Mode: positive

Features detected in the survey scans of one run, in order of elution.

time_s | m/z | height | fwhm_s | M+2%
958 | 709.736 | 1.5e1 | 4 | -
958 | 588.549 | 3.5e1 | 7 | -
958 | 666.678 | 3.3e1 | 5 | -
958 | 688.673 | 3.0e1 | 8 | -
958 | 581.578 | 2.5e1 | 5 | -
958 | 680.719 | 2.3e1 | 3 | -
958 | 619.458 | 1.1e1 | 5 | -
958 | 746.777 | 6.1e0 | 2 | -
959 | 548.527 | 4.1e1 | 19 | -
959 | 605.581 | 3.6e1 | 5 | -
959 | 484.497 | 2.8e1 | 9 | -
959 | 583.609 | 2.3e1 | 5 | -
959 | 633.623 | 2.1e1 | 8 | -
959 | 702.688 | 1.8e1 | 6 | -
959 | 699.650 | 1.8e1 | 5 | -
959 | 215.134 | 1.2e1 | 7 | -
959 | 638.673 | 2.9e1 | 4 | -
959 | 528.551 | 2.2e1 | 11 | -
960 | 662.656 | 3.5e1 | 4 | -
960 | 584.622 | 3.0e1 | 6 | -
960 | 647.649 | 3.0e1 | 7 | -
960 | 518.466 | 1.8e1 | 4 | -
960 | 602.568 | 3.6e1 | 6 | -
960 | 537.531 | 2.5e1 | 12 | -
960 | 561.523 | 2.4e1 | 6 | -
960 | 110.021 | 2.1e1 | 14 | -
960 | 683.627 | 9.1e0 | 3 | -
961 | 602.573 | 3.8e1 | 7 | -
961 | 146.984 | 3.5e1 | 6 | -
961 | 630.593 | 3.3e1 | 4 | -
961 | 607.602 | 3.2e1 | 8 | -
961 | 665.681 | 2.0e1 | 4 | -
961 | 138.984 | 1.9e1 | 3 | -
961 | 575.423 | 7.3e0 | 4 | -
961 | 574.540 | 3.6e1 | 6 | -
961 | 623.621 | 2.8e1 | 4 | -
961 | 512.521 | 2.8e1 | 5 | -
961 | 692.701 | 2.7e1 | 5 | -
961 | 518.483 | 1.6e1 | 7 | -
961 | 615.588 | 1.6e1 | 4 | -
961 | 639.664 | 1.5e1 | 3 | -
962 | 624.647 | 4.1e1 | 20 | -
962 | 579.580 | 3.9e1 | 5 | -
962 | 603.575 | 3.2e1 | 13 | -
962 | 102.133 | 2.8e1 | 16 | -
962 | 101.015 | 1.3e1 | 5 | -
962 | 640.583 | 1.2e1 | 4 | -
962 | 140.963 | 1.1e1 | 3 | -
963 | 406.345 | 3.2e1 | 5 | -
963 | 715.202 | 2.4e1 | 3 | -
963 | 635.644 | 2.3e1 | 5 | -
963 | 599.639 | 1.3e1 | 5 | -
964 | 630.606 | 3.6e1 | 5 | -
964 | 716.705 | 1.7e1 | 6 | -
964 | 722.715 | 1.5e1 | 4 | -
964 | 399.301 | 1.0e1 | 5 | -
964 | 813.180 | 7.1e0 | 4 | -
964 | 447.370 | 4.2e0 | 3 | -
964 | 596.628 | 3.6e1 | 5 | -
964 | 690.692 | 2.6e1 | 4 | -
964 | 112.522 | 2.6e1 | 13 | -
964 | 600.561 | 2.5e1 | 7 | -
964 | 654.615 | 2.4e1 | 7 | -
964 | 537.520 | 2.3e1 | 3 | -
964 | 575.547 | 2.2e1 | 5 | -
964 | 514.531 | 1.8e1 | 4 | -
964 | 105.961 | 1.6e1 | 8 | -
964 | 102.093 | 1.6e1 | 4 | -
964 | 142.993 | 1.5e1 | 9 | -
964 | 467.457 | 7.1e0 | 5 | -
965 | 652.677 | 4.3e1 | 15 | -
965 | 605.586 | 3.2e1 | 7 | -
965 | 577.573 | 3.2e1 | 5 | -
965 | 539.541 | 2.4e1 | 4 | -
965 | 547.507 | 1.9e1 | 5 | -
965 | 101.515 | 1.4e1 | 5 | -
965 | 113.965 | 1.3e1 | 7 | -
965 | 171.153 | 1.2e1 | 4 | -
965 | 112.117 | 9.6e0 | 4 | -
965 | 650.671 | 4.2e1 | 9 | -
965 | 704.711 | 2.7e1 | 14 | -
965 | 631.621 | 2.0e1 | 5 | -
965 | 597.647 | 1.3e1 | 3 | -
965 | 519.478 | 1.1e1 | 3 | -
966 | 526.542 | 4.2e1 | 8 | -
966 | 553.556 | 3.7e1 | 7 | -
966 | 609.625 | 2.9e1 | 4 | -
966 | 672.651 | 2.7e1 | 4 | -
966 | 694.716 | 1.7e1 | 3 | -
966 | 570.619 | 1.6e1 | 5 | -
966 | 524.526 | 4.2e1 | 10 | -
966 | 508.498 | 2.7e1 | 5 | -
966 | 647.638 | 2.5e1 | 11 | -
966 | 525.522 | 2.0e1 | 5 | -
966 | 466.432 | 9.1e0 | 5 | -
967 | 522.518 | 3.6e1 | 8 | -
967 | 623.638 | 2.6e1 | 7 | -
967 | 186.990 | 2.0e1 | 8 | -
967 | 656.633 | 1.9e1 | 4 | -
967 | 689.691 | 1.4e1 | 7 | -
967 | 105.965 | 1.1e1 | 8 | -
967 | 115.966 | 1.0e1 | 10 | -
967 | 664.687 | 3.8e1 | 13 | -
967 | 638.657 | 3.8e1 | 10 | -
967 | 686.681 | 2.0e1 | 6 | -
967 | 229.149 | 1.3e1 | 5 | -
967 | 456.462 | 1.1e1 | 8 | -
967 | 494.798 | 1.0e1 | 7 | -
968 | 579.587 | 3.8e1 | 3 | -
968 | 542.573 | 2.4e1 | 3 | -
968 | 666.697 | 2.2e1 | 6 | -
968 | 718.734 | 1.9e1 | 10 | -
968 | 585.623 | 1.0e1 | 5 | -
968 | 147.943 | 9.9e0 | 5 | -
968 | 149.939 | 6.1e0 | 5 | -
968 | 688.682 | 2.8e1 | 4 | -
968 | 315.182 | 1.1e1 | 5 | -
968 | 734.782 | 9.5e0 | 6 | -
969 | 581.590 | 3.4e1 | 8 | -
969 | 588.556 | 3.2e1 | 4 | -
969 | 677.657 | 2.6e1 | 5 | -
969 | 651.675 | 2.5e1 | 4 | -
969 | 645.627 | 1.8e1 | 4 | -
969 | 567.577 | 3.7e1 | 28 | -
969 | 607.613 | 3.0e1 | 8 | -
969 | 644.616 | 2.8e1 | 4 | -
969 | 927.253 | 1.7e1 | 7 | -
970 | 540.565 | 4.1e1 | 7 | -
970 | 630.605 | 2.9e1 | 5 | -
970 | 658.624 | 2.8e1 | 4 | -
970 | 520.493 | 2.1e1 | 6 | -
970 | 494.488 | 1.9e1 | 3 | -
970 | 530.467 | 1.8e1 | 8 | -
970 | 719.716 | 1.4e1 | 4 | -
970 | 478.433 | 8.1e0 | 3 | -
970 | 633.626 | 3.1e1 | 4 | -
970 | 551.547 | 2.7e1 | 6 | -
970 | 498.503 | 2.3e1 | 7 | -
970 | 500.535 | 1.7e1 | 4 | -
970 | 516.450 | 8.1e0 | 3 | -
971 | 337.342 | 4.3e1 | 4 | -
971 | 638.667 | 4.2e1 | 10 | -
971 | 512.531 | 3.5e1 | 8 | -
971 | 579.575 | 3.5e1 | 3 | -
971 | 149.027 | 1.2e1 | 10 | -
971 | 678.693 | 3.2e1 | 9 | -
971 | 506.476 | 1.7e1 | 8 | -
971 | 217.113 | 1.1e1 | 3 | -
972 | 562.548 | 4.3e1 | 8 | -
972 | 660.663 | 3.6e1 | 5 | -
972 | 605.592 | 3.1e1 | 2 | -
972 | 534.513 | 2.8e1 | 3 | -
972 | 561.545 | 1.9e1 | 5 | -
972 | 660.651 | 3.6e1 | 5 | -
972 | 675.658 | 2.4e1 | 4 | -
972 | 512.519 | 2.4e1 | 5 | -
973 | 621.612 | 3.5e1 | 4 | -
973 | 730.727 | 1.6e1 | 5 | -
973 | 716.201 | 1.2e1 | 4 | -
973 | 562.535 | 4.0e1 | 6 | -
973 | 680.696 | 2.4e1 | 2 | -
973 | 301.149 | 1.3e1 | 4 | -
974 | 548.532 | 3.5e1 | 5 | -
974 | 223.995 | 2.8e1 | 3 | -
974 | 563.545 | 2.6e1 | 4 | -
974 | 589.553 | 2.6e1 | 8 | -
974 | 672.631 | 2.4e1 | 4 | -
974 | 145.965 | 2.1e1 | 12 | -
974 | 521.486 | 1.6e1 | 4 | -
974 | 671.656 | 1.4e1 | 4 | -
974 | 105.960 | 1.2e1 | 3 | -
974 | 124.089 | 1.0e1 | 3 | -
974 | 101.513 | 9.1e0 | 4 | -
974 | 574.545 | 4.1e1 | 3 | -
974 | 549.528 | 2.6e1 | 8 | -
974 | 686.659 | 2.3e1 | 3 | -
975 | 658.637 | 3.2e1 | 7 | -
975 | 647.647 | 2.3e1 | 7 | -
975 | 170.103 | 1.7e1 | 6 | -
975 | 229.150 | 1.5e1 | 4 | -
975 | 102.089 | 1.4e1 | 3 | -
975 | 733.727 | 1.2e1 | 3 | -
975 | 536.532 | 4.2e1 | 13 | -
975 | 143.967 | 4.0e1 | 16 | -
975 | 678.686 | 3.1e1 | 4 | -
975 | 510.519 | 3.0e1 | 7 | -
975 | 553.554 | 2.6e1 | 10 | -
975 | 663.676 | 2.5e1 | 7 | -
975 | 413.275 | 2.0e1 | 5 | -
975 | 643.602 | 1.5e1 | 5 | -
975 | 673.638 | 1.5e1 | 5 | -
975 | 533.473 | 1.4e1 | 5 | -
976 | 595.606 | 3.4e1 | 3 | -
976 | 522.512 | 2.9e1 | 12 | -
976 | 560.528 | 2.8e1 | 9 | -
976 | 526.451 | 1.8e1 | 5 | -
976 | 505.445 | 1.0e1 | 2 | -
977 | 591.580 | 3.0e1 | 9 | -
977 | 546.502 | 2.7e1 | 6 | -
977 | 243.898 | 2.7e1 | 5 | -
